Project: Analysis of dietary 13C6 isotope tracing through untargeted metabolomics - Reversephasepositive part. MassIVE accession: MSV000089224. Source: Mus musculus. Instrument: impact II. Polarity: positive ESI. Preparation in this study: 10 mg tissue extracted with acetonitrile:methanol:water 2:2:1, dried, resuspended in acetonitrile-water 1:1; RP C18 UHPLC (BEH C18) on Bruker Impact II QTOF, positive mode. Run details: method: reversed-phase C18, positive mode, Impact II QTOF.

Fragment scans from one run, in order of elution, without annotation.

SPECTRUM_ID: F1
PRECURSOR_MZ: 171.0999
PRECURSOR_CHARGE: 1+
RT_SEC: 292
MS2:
55.021[10]
55.057[100]
69.073[16]
79.056[11]
81.072[12]
83.088[25]
97.103[34]
107.088[9]
109.104[10]
125.097[7]

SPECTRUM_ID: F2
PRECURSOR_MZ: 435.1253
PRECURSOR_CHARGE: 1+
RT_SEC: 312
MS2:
119.051[4]
121.066[60]
122.069[5]
137.061[14]
149.061[49]
150.064[5]
165.055[12]
213.089[5]
259.093[100]
260.097[15]

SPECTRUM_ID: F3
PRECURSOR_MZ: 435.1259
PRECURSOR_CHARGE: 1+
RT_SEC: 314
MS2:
119.051[4]
121.066[40]
137.061[10]
149.061[41]
150.064[4]
165.055[8]
259.093[100]
260.097[15]

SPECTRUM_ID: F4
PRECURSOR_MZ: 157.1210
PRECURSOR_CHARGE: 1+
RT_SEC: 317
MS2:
55.057[26]
55.937[5]
69.073[100]
70.076[5]
72.939[4]
83.087[8]
97.103[13]
111.119[10]
116.978[4]
139.113[4]

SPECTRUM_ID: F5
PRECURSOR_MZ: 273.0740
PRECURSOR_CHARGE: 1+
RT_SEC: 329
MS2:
77.041[28]
91.058[22]
95.051[41]
107.051[54]
123.046[100]
151.040[32]
153.019[24]
179.034[48]
255.062[39]
273.071[99]

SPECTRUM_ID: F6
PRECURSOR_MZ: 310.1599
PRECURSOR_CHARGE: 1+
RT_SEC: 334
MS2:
57.037[4]
85.031[18]
123.043[4]
125.098[3]
253.138[6]
254.142[3]
267.172[3]
310.157[100]

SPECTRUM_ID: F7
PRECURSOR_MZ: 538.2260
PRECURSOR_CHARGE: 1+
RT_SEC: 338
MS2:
199.073[6]
243.086[14]
244.093[100]
245.098[12]
257.100[6]
295.150[5]
379.154[73]
380.157[15]
391.153[15]
392.154[6]

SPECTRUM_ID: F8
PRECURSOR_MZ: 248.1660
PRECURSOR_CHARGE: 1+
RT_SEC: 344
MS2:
61.014[19]
69.073[23]
95.088[11]
97.067[16]
107.088[9]
135.118[60]
153.128[100]
154.133[10]
171.138[22]
231.140[44]

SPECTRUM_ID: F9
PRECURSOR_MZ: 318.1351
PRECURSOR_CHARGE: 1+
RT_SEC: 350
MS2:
56.053[9]
76.023[12]
84.047[22]
95.088[29]
116.018[17]
122.029[47]
130.051[39]
137.097[10]
162.022[100]
164.037[39]

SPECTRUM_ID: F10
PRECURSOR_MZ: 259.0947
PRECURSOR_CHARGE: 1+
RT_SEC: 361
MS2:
65.042[7]
77.041[12]
91.057[20]
93.072[10]
103.057[21]
119.049[8]
121.067[58]
137.062[18]
149.061[100]
165.054[30]

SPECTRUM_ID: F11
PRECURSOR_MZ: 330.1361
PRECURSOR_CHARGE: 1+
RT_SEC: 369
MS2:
56.053[11]
76.024[5]
84.047[29]
109.103[5]
122.029[13]
130.051[100]
131.054[6]
164.039[13]
183.083[4]

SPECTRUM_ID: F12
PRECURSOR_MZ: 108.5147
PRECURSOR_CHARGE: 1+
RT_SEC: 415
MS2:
55.937[15]
57.938[59]
78.001[18]
79.002[58]
84.000[27]
87.007[54]
88.007[100]
89.005[15]
97.011[36]
98.003[22]
